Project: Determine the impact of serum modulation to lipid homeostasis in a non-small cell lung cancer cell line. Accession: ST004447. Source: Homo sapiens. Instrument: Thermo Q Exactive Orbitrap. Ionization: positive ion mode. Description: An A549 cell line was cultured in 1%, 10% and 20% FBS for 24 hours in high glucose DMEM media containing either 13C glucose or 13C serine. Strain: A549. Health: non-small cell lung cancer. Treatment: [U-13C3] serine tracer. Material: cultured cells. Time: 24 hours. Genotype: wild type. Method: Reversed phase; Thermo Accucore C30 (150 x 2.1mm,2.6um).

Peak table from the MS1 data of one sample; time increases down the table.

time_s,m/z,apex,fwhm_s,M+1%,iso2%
1083,607.507,5.5e5,6,51,-
1083,788.596,5.2e5,19,-,-
1083,404.388,4.0e5,6,38,-
1083,859.329,2.2e5,9,59,-
1083,719.565,1.9e5,3,-,-
1083,972.248,1.6e5,13,-,-
1083,821.613,1.6e5,3,-,-
1083,1036.261,1.4e5,4,-,-
1083,786.481,1.3e5,5,-,-
1083,203.580,9.8e4,17,-,-
1084,698.511,6.0e5,14,54,-
1084,594.160,3.1e5,11,-,-
1084,844.224,1.5e5,9,-,-
1084,290.159,1.4e5,7,-,-
1084,778.536,4.6e5,9,49,-
1084,780.212,1.9e5,11,-,-
1084,998.287,1.5e5,14,-,-
1084,428.409,1.5e5,18,-,-
1084,793.494,1.4e5,7,-,-
1085,750.594,7.6e5,9,-,-
1085,797.527,4.4e5,6,44,-
1085,814.534,1.8e5,10,-,-
1085,385.273,1.5e5,4,-,-
1085,776.518,1.2e5,6,-,-
1085,757.592,1.2e5,7,-,-
1085,556.441,1.1e5,9,-,-
1085,554.176,5.1e5,532,-,-
1085,840.585,1.5e5,11,-,-
1086,792.489,2.7e5,8,-,-
1086,788.060,2.0e5,7,-,-
1086,633.523,1.9e5,3,-,-
1086,552.273,1.5e5,21,-,-
1086,846.539,1.3e5,6,-,-
1087,1339.779,4.8e5,7,74,40
1087,464.212,4.7e5,183,-,-
1087,757.546,2.1e5,8,-,-
1087,704.210,1.8e5,19,-,-
1087,825.609,1.7e5,13,-,-
1087,670.186,4.4e5,10,50,-
1087,678.506,2.1e5,7,-,-
